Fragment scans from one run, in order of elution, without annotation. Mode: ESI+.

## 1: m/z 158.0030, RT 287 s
56.9655 4
57.0706 33
74.0605 1
78.9976 11
95.0497 1
97.0080 44
102.0917 100
106.9922 37
112.0759 3
112.1122 4
116.1071 3
120.0239 6
125.0026 60
130.0080 8
148.0184 10

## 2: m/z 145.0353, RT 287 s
60.9871 5
62.9298 2
78.9975 6
80.9934 1
84.9602 2
97.0079 11
99.0035 1
104.0088 4
120.0237 1
121.9663 5
122.0194 100
140.0298 2
145.0352 12

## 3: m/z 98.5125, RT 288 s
56.9655 100
70.0656 2

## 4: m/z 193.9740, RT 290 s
56.9656 2
58.0658 27
107.0494 19
135.0441 100
152.9474 2
170.9579 2
176.0702 1

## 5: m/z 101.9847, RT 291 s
56.9655 100
70.0132 13
79.0184 54
88.0236 27

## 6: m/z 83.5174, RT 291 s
56.0501 100
62.6284 14
69.5398 13
70.4011 14
71.3937 21
71.3970 17
79.2131 12

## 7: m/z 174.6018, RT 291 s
55.0549 9
56.9655 25
58.9612 21
72.9377 10
84.9601 100
92.9499 35
99.0035 9
99.9872 15
102.9704 17
113.9638 28
117.9978 6
122.0192 24
123.0230 12
137.0818 7
141.9587 14
143.9967 10
148.0881 20
150.0139 10
151.0173 15
154.0880 7
159.9691 12
163.0936 24

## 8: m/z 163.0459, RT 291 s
56.9655 3
76.9284 1
80.9455 9
84.9602 4
97.0082 1
98.9560 1
105.0337 5
116.9662 12
122.0194 6
138.0342 8
139.9821 24
140.0298 100
145.0648 1
161.0500 1
163.0458 56

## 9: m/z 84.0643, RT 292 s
56.0502 100
67.0548 3

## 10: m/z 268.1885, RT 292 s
68.9016 3
73.0441 2
84.9600 3
136.0626 2
148.0843 3
234.9512 16
244.9358 11
250.1771 44
268.1876 100

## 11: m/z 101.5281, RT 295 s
56.9655 100
59.0610 2
61.0078 1
70.0131 17
79.0183 50
88.0235 15
97.9916 1

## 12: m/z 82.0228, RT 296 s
55.0378 3
56.9655 100
79.0188 4

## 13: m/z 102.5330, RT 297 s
56.9655 100
70.0132 15
70.9990 1
71.0028 5
79.0184 40
88.0235 18

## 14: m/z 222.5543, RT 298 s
56.9655 13
82.9954 3
85.0111 2
97.9917 4
112.0219 1
113.0042 1
114.0117 2
116.0020 2
122.0093 2
123.0171 1
128.9997 1
140.9595 1
158.9696 6
171.9916 2
174.9850 5
176.9804 100
181.9858 9
188.0233 1
190.0022 1
194.9911 13
199.9964 78
212.0737 1

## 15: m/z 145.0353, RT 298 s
60.9871 5
62.9298 2
78.9976 6
84.9600 2
97.0079 10
99.0038 1
104.0087 4
120.0236 1
121.9663 5
122.0193 100
140.0301 2
145.0352 12

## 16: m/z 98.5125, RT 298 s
56.9655 100
70.0657 2

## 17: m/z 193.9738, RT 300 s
58.0658 25
107.0494 18
135.0440 100
152.9473 2
170.9573 2
176.0706 2

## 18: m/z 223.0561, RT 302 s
56.9655 8
82.9956 2
85.0110 1
97.9917 3
122.0092 2
140.9582 1
158.9698 7
171.9916 1
174.9848 4
176.9805 100
178.9850 1
181.9858 8
194.9912 14
199.9965 75

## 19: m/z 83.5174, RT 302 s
51.9850 16
56.0502 100
71.8787 20

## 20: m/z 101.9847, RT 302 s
56.9655 100
61.0078 1
70.0131 13
79.0184 49
88.0236 24

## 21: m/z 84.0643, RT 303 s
56.0502 100
57.0706 2

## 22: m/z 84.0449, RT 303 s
56.0502 21
84.0448 100

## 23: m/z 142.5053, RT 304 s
60.9584 32
70.0657 6
72.9376 7
78.9976 11
97.0079 45
101.0706 5
102.0131 11
113.9641 9
118.9670 5
120.0237 100

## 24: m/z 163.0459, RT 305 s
56.9656 3
57.0706 1
76.9289 1
80.9454 6
84.9604 5
91.0546 1
98.9562 1
102.9702 1
105.0340 5
116.9662 11
122.0193 6
129.0623 1
138.0247 1
138.0340 8
139.9821 25
140.0298 100
156.0331 2
163.0457 61

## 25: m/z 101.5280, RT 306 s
56.9655 100
59.0610 2
61.0077 2
70.0131 18
79.0183 51
88.0235 16
97.9916 1

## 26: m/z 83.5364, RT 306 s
50.4932 15
51.6524 14
56.0502 100
63.2535 13
70.5908 15
70.5944 81
77.6940 15

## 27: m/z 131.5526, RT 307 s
60.9870 4
69.0705 4
78.9975 5
80.9932 6
86.0968 55
97.0079 14
99.0036 50
104.0086 4
120.0237 2
122.0193 100

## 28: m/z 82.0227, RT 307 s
56.9655 100
58.5052 3
67.5104 13
76.5158 4
79.0183 7

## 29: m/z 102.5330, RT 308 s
56.9655 100
70.0132 11
79.0184 40
88.0235 18
100.0334 2

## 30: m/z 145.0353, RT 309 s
60.9871 5
62.9297 3
78.9975 7
80.9933 1
84.9601 2
97.0079 12
99.0036 1
104.0089 4
120.0236 1
121.9662 6
122.0193 100
140.0296 2
145.0351 15

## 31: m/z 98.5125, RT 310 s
56.9655 100
57.0455 1
70.0656 3

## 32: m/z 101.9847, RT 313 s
56.9655 100
61.0081 1
70.0131 16
70.8972 2
79.0184 48
88.0236 26

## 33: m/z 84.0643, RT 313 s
56.0502 100
57.0707 3
67.0548 5

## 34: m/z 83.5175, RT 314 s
55.0548 28
56.0502 100
59.5702 21
71.6377 43
75.5917 24

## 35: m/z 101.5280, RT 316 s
56.9655 100
59.0610 2
61.0078 2
70.0131 17
79.0183 50
88.0235 15
97.9916 1

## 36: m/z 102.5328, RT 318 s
56.9655 100
67.8896 1
70.0130 14
70.9832 1
79.0184 38
88.0235 17

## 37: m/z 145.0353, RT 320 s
60.9871 5
62.9297 3
78.9976 7
80.9932 1
84.9604 2
97.0079 11
99.0035 1
103.9558 1
104.0089 4
120.0235 1
121.9663 7
122.0193 100
140.0300 2
145.0351 15

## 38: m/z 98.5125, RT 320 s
56.9655 100
57.0455 2
70.0658 3

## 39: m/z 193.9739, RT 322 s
56.9655 4
58.0658 26
59.0736 1
107.0493 18
134.0599 2
135.0441 100
151.0623 7
152.9472 4
166.0864 9
170.9577 5
170.9719 1
176.0709 2
179.0941 5

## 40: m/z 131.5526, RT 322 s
60.9872 3
69.0706 5
78.9975 6
80.9929 4
86.0969 64
97.0079 13
99.0036 54
104.0091 4
120.0239 2
122.0193 100

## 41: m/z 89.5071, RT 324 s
61.0291 35
70.0658 6
72.0451 21
72.0814 100

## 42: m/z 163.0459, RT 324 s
56.9654 1
80.9456 7
84.9601 6
97.0079 1
105.0337 5
107.0858 1
116.9663 9
117.0699 1
122.0194 6
138.0340 8
139.9819 19
140.0298 100
163.0457 58

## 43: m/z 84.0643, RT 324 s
56.0502 100
56.9617 3
61.0073 3
67.0549 3

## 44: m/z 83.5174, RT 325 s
56.0501 100
65.4894 46

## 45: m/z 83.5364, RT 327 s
53.7892 48
56.0502 100
60.9379 45
73.1614 41

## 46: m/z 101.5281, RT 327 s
56.9655 100
59.0611 3
61.0077 1
70.0131 16
79.0183 50
88.0235 16
97.9916 1

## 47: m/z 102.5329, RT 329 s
56.9655 100
70.0133 11
79.0184 39
88.0236 18

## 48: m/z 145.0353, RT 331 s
60.9871 5
62.9297 3
78.9975 7
84.9600 2
97.0079 10
99.0037 1
104.0088 4
120.0237 2
121.9663 8
122.0193 100
140.0295 3
145.0351 17

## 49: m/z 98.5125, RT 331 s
56.9655 100
70.0657 2

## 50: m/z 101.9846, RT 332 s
56.9655 100
70.0131 11
79.0184 52
88.0236 20

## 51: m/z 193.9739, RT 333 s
56.9656 3
58.0659 28
107.0493 17
135.0440 100
152.9476 1
170.9572 3
176.0703 1

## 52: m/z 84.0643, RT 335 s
56.0502 100

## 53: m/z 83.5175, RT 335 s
53.2444 51
56.0502 100
71.7784 75
75.0430 50
76.7860 45

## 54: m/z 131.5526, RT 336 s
60.9872 3
69.0705 3
78.9977 4
80.9930 4
86.0968 64
97.0079 11
99.0036 47
104.0088 4
120.0236 1
122.0193 100
126.9982 1

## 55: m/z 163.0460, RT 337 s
76.9284 2
80.9455 5
84.9600 5
91.0547 1
97.0082 1
98.9559 2
105.0336 7
116.9663 9
117.0705 1
122.0190 6
138.0342 8
139.9823 17
140.0298 100
163.0459 58

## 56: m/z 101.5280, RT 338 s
56.9655 100
59.0610 3
61.0077 2
70.0131 17
79.0183 50
88.0235 16
97.9917 2

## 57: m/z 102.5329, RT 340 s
56.9655 100
61.0081 2
70.0132 13
79.0184 49
79.9902 1
88.0236 20

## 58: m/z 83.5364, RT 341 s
56.0502 100

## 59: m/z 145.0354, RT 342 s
60.9871 4
62.9297 4
78.9975 7
80.9934 1
84.9602 2
97.0079 11
99.0037 1
103.9561 1
104.0088 4
120.0236 2
121.9662 10
122.0193 100
140.0298 2
145.0351 17

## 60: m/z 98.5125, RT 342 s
56.9655 100
57.0454 3
70.0657 4
81.0703 1

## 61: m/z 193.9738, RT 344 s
56.9655 2
58.0658 26
59.0737 1
107.0494 17
135.0441 100
152.9469 3
170.9579 3
176.0706 2

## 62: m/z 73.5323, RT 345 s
56.0501 100
57.0341 54
70.3982 24
70.4020 27

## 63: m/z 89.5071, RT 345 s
61.0291 21
72.0448 8
72.0813 100

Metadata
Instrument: Q Exactive Plus
Setting: city: Tulsa
Method: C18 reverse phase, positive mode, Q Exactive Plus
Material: backyard soil
Extract: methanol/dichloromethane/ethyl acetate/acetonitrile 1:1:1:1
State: OK
Project: Universtiy of Oklahoma USA soils 2019
Keywords: soil, citizen science
